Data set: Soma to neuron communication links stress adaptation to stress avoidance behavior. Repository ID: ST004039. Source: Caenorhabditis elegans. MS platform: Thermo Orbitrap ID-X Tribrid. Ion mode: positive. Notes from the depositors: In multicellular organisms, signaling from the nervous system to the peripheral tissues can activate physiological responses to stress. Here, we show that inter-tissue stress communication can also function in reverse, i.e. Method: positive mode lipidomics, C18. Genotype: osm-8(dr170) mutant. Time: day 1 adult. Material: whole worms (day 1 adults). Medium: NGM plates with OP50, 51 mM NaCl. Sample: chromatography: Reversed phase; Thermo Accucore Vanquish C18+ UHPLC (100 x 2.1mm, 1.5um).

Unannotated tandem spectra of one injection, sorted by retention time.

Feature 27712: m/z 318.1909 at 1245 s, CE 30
BEGIN PEAKS
1. 63.907 [79]
2. 70.352 [80]
3. 99.045 [86]
4. 129.763 [100]
5. 169.331 [78]
END PEAKS

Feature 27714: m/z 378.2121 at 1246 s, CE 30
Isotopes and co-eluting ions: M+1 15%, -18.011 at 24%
BEGIN PEAKS
1. 50.269 [50]
2. 56.186 [53]
3. 61.741 [56]
4. 68.134 [72]
5. 72.193 [53]
6. 72.424 [58]
7. 88.112 [100]
8. 93.823 [62]
END PEAKS

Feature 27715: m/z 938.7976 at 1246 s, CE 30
BEGIN PEAKS
1. 121.101 [97]
2. 135.117 [100]
3. 251.755 [62]
4. 399.038 [60]
5. 452.225 [57]
6. 531.657 [72]
7. 614.526 [97]
8. 617.538 [74]
END PEAKS

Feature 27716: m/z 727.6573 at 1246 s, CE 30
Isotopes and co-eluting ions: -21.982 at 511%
BEGIN PEAKS
1. 194.805 [54]
2. 727.667 [100]
END PEAKS

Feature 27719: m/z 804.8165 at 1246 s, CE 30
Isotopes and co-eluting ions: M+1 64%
BEGIN PEAKS
1. 102.128 [100]
2. 181.800 [5]
3. 547.475 [6]
4. 796.054 [6]
END PEAKS

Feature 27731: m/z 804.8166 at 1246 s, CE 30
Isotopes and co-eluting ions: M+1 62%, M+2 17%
BEGIN PEAKS
1. 102.127 [100]
2. 103.131 [26]
3. 299.011 [14]
4. 548.305 [16]
5. 659.302 [18]
END PEAKS

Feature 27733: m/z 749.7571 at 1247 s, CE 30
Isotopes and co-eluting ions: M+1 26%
BEGIN PEAKS
1. 88.112 [100]
2. 445.180 [5]
END PEAKS

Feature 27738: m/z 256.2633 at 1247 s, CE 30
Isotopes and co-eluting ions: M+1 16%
BEGIN PEAKS
1. 100.998 [8]
2. 127.825 [8]
3. 194.009 [15]
4. 239.083 [7]
5. 256.264 [100]
END PEAKS

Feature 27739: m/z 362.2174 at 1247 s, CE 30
BEGIN PEAKS
1. 79.952 [50]
2. 88.112 [100]
3. 102.127 [58]
4. 164.889 [53]
END PEAKS

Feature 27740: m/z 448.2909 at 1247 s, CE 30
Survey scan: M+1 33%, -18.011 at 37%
BEGIN PEAKS
1. 88.112 [100]
2. 102.128 [15]
3. 173.874 [11]
4. 184.041 [13]
END PEAKS

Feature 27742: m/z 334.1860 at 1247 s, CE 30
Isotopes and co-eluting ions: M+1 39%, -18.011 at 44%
BEGIN PEAKS
1. 57.188 [65]
2. 79.726 [100]
3. 107.470 [66]
4. 178.596 [83]
5. 195.565 [75]
6. 208.963 [74]
END PEAKS

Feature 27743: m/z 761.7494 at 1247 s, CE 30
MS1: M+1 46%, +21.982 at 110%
BEGIN PEAKS
1. 89.060 [78]
2. 133.086 [100]
3. 498.128 [96]
4. 541.046 [93]
END PEAKS

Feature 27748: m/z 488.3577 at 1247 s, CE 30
BEGIN PEAKS
1. 74.096 [24]
2. 88.112 [100]
3. 102.128 [65]
4. 437.362 [22]
END PEAKS

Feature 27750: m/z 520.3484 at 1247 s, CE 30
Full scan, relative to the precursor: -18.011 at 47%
BEGIN PEAKS
1. 57.688 [16]
2. 88.112 [100]
3. 102.128 [68]
4. 109.709 [20]
5. 182.494 [17]
6. 206.291 [19]
END PEAKS

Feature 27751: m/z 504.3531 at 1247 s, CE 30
BEGIN PEAKS
1. 88.112 [100]
2. 102.128 [35]
3. 127.934 [13]
4. 282.041 [14]
END PEAKS

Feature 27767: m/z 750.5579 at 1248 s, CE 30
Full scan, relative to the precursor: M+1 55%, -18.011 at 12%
BEGIN PEAKS
1. 88.112 [100]
END PEAKS

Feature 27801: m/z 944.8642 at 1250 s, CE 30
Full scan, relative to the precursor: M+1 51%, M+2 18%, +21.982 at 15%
BEGIN PEAKS
1. 102.128 [100]
2. 154.325 [9]
3. 230.668 [9]
END PEAKS

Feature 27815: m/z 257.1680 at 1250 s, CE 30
BEGIN PEAKS
1. 111.080 [10]
2. 214.221 [10]
3. 257.168 [100]
END PEAKS

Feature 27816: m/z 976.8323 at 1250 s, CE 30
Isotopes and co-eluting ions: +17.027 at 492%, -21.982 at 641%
BEGIN PEAKS
1. 405.292 [73]
2. 588.710 [71]
3. 793.927 [100]
END PEAKS

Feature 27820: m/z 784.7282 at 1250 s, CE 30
BEGIN PEAKS
1. 85.582 [92]
2. 109.101 [100]
3. 511.466 [95]
4. 538.487 [96]
END PEAKS

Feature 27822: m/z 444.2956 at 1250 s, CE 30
BEGIN PEAKS
1. 88.112 [100]
2. 89.095 [21]
3. 102.128 [51]
4. 138.495 [21]
5. 142.546 [22]
END PEAKS

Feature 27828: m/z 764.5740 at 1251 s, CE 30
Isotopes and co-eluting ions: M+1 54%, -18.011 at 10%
BEGIN PEAKS
1. 102.128 [100]
END PEAKS

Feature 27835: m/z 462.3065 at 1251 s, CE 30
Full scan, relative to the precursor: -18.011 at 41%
BEGIN PEAKS
1. 88.112 [100]
2. 102.128 [58]
3. 119.855 [13]
4. 430.739 [15]
END PEAKS

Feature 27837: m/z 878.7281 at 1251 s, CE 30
BEGIN PEAKS
1. 128.908 [3]
2. 353.185 [3]
3. 411.105 [4]
4. 480.801 [3]
5. 587.502 [5]
6. 609.491 [5]
7. 610.495 [8]
8. 878.727 [100]
END PEAKS

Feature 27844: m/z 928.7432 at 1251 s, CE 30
BEGIN PEAKS
1. 212.032 [21]
2. 390.019 [23]
3. 874.958 [22]
4. 928.740 [100]
END PEAKS

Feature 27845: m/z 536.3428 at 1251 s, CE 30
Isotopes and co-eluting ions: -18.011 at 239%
BEGIN PEAKS
1. 88.112 [100]
2. 102.128 [83]
3. 179.394 [38]
END PEAKS

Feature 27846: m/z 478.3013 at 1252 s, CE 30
BEGIN PEAKS
1. 88.112 [100]
END PEAKS

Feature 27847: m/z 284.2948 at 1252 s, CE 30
BEGIN PEAKS
1. 59.400 [15]
2. 90.512 [17]
3. 192.562 [14]
4. 196.606 [14]
5. 284.295 [100]
END PEAKS

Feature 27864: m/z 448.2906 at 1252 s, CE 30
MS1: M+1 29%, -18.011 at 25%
BEGIN PEAKS
1. 50.514 [12]
2. 65.589 [12]
3. 69.536 [13]
4. 88.112 [100]
5. 94.253 [11]
6. 102.128 [32]
7. 174.379 [11]
8. 240.999 [12]
END PEAKS

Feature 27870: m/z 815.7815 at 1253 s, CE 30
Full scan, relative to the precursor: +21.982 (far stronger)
BEGIN PEAKS
1. 319.988 [15]
2. 523.474 [38]
3. 556.531 [100]
4. 594.693 [15]
5. 623.652 [14]
END PEAKS

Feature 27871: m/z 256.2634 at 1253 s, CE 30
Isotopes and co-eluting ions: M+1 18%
BEGIN PEAKS
1. 59.072 [8]
2. 71.960 [9]
3. 194.009 [14]
4. 256.263 [100]
END PEAKS

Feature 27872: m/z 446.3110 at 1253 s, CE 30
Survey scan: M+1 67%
BEGIN PEAKS
1. 52.751 [13]
2. 60.188 [14]
3. 74.695 [12]
4. 88.112 [100]
5. 102.128 [36]
6. 106.527 [13]
7. 107.459 [12]
8. 109.638 [12]
END PEAKS

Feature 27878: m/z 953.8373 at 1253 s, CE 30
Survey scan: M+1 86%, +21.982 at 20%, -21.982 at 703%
BEGIN PEAKS
1. 132.845 [95]
2. 223.939 [95]
3. 230.491 [86]
4. 762.505 [100]
END PEAKS

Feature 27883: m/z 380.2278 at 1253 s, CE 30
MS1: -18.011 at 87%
BEGIN PEAKS
1. 140.388 [100]
2. 252.361 [98]
END PEAKS

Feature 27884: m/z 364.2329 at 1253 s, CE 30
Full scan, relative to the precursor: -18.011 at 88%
BEGIN PEAKS
1. 88.112 [100]
2. 101.849 [80]
END PEAKS

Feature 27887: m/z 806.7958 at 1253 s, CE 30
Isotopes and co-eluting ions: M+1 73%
BEGIN PEAKS
1. 88.112 [100]
2. 181.014 [22]
3. 326.101 [23]
4. 334.251 [24]
END PEAKS

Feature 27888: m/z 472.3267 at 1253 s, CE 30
BEGIN PEAKS
1. 88.112 [100]
2. 102.128 [53]
3. 162.164 [19]
4. 406.290 [21]
END PEAKS

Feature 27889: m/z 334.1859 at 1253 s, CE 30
BEGIN PEAKS
1. 62.552 [100]
2. 72.611 [87]
3. 110.777 [95]
4. 169.166 [94]
5. 234.905 [92]
6. 316.514 [95]
END PEAKS

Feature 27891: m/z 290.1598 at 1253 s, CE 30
BEGIN PEAKS
1. 56.951 [50]
2. 169.968 [55]
3. 187.977 [81]
4. 205.988 [100]
END PEAKS

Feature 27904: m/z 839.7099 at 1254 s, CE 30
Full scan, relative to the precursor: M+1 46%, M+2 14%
BEGIN PEAKS
1. 95.085 [31]
2. 109.101 [30]
3. 135.118 [29]
4. 250.251 [39]
5. 549.491 [45]
6. 550.491 [63]
7. 571.465 [48]
8. 572.477 [58]
9. 576.504 [30]
10. 839.708 [100]
END PEAKS

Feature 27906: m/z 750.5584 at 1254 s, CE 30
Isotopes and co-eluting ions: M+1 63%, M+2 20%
BEGIN PEAKS
1. 88.112 [100]
END PEAKS

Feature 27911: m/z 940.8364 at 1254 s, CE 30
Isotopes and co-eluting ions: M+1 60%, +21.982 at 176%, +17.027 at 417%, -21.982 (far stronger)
BEGIN PEAKS
1. 109.061 [97]
2. 140.141 [100]
3. 499.675 [89]
4. 696.572 [88]
5. 841.131 [86]
END PEAKS

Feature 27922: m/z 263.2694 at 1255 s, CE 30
BEGIN PEAKS
1. 69.093 [8]
2. 132.138 [100]
3. 146.154 [18]
4. 255.043 [9]
END PEAKS

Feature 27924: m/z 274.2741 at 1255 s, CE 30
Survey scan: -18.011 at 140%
BEGIN PEAKS
1. 89.011 [12]
2. 97.038 [12]
3. 268.946 [17]
4. 274.273 [100]
END PEAKS

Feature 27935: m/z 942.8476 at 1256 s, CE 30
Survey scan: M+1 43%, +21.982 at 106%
BEGIN PEAKS
1. 325.686 [78]
2. 458.538 [89]
3. 474.512 [100]
4. 540.336 [86]
5. 573.067 [90]
END PEAKS

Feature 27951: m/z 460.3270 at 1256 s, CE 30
BEGIN PEAKS
1. 88.112 [77]
2. 102.128 [73]
3. 119.085 [54]
4. 159.065 [100]
5. 383.315 [78]
END PEAKS

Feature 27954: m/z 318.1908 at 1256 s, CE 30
BEGIN PEAKS
1. 76.106 [89]
2. 113.900 [100]
3. 141.946 [88]
4. 224.879 [98]
END PEAKS

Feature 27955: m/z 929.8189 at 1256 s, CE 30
BEGIN PEAKS
1. 204.274 [95]
2. 246.295 [100]
3. 749.436 [91]
END PEAKS

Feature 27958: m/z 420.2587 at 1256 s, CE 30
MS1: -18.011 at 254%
BEGIN PEAKS
1. 78.088 [31]
2. 88.112 [100]
3. 102.128 [59]
4. 153.836 [48]
5. 404.716 [32]
END PEAKS

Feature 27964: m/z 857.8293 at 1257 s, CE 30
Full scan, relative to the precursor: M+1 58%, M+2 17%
BEGIN PEAKS
1. 96.614 [100]
2. 207.931 [96]
3. 489.484 [89]
4. 707.987 [91]
END PEAKS

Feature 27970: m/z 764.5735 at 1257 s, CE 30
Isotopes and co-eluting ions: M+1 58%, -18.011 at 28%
BEGIN PEAKS
1. 102.128 [100]
END PEAKS

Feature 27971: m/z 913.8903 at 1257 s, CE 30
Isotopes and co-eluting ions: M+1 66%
BEGIN PEAKS
1. 102.128 [100]
2. 600.507 [6]
3. 614.523 [6]
4. 628.536 [4]
END PEAKS

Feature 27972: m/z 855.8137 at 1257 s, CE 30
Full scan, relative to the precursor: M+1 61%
BEGIN PEAKS
1. 89.992 [70]
2. 168.818 [80]
3. 250.253 [100]
4. 260.977 [68]
5. 472.148 [68]
6. 633.869 [70]
7. 791.763 [68]
END PEAKS

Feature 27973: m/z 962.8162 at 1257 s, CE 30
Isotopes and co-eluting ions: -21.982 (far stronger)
BEGIN PEAKS
1. 109.101 [85]
2. 159.117 [84]
3. 164.815 [73]
4. 310.748 [88]
5. 361.086 [82]
6. 643.568 [100]
END PEAKS

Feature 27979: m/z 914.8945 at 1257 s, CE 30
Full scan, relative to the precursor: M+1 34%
BEGIN PEAKS
1. 102.128 [100]
2. 103.131 [11]
END PEAKS

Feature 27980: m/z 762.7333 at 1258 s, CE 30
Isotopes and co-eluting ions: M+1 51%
BEGIN PEAKS
1. 212.135 [94]
2. 646.254 [100]
END PEAKS

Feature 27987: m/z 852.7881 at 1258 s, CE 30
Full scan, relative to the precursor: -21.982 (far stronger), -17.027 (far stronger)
BEGIN PEAKS
1. 95.085 [74]
2. 102.901 [41]
3. 207.259 [41]
4. 293.121 [43]
5. 552.499 [60]
6. 565.504 [100]
7. 566.516 [61]
8. 591.523 [64]
9. 592.532 [83]
END PEAKS

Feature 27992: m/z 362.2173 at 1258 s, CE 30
BEGIN PEAKS
1. 63.509 [39]
2. 88.112 [100]
3. 102.128 [79]
4. 286.509 [42]
END PEAKS

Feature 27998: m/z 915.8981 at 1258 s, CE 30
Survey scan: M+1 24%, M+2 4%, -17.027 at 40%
BEGIN PEAKS
1. 102.128 [100]
2. 103.131 [19]
END PEAKS

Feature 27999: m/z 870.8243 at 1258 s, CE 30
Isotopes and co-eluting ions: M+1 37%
BEGIN PEAKS
1. 101.064 [87]
2. 121.687 [77]
3. 344.534 [92]
4. 413.592 [100]
5. 627.953 [85]
END PEAKS
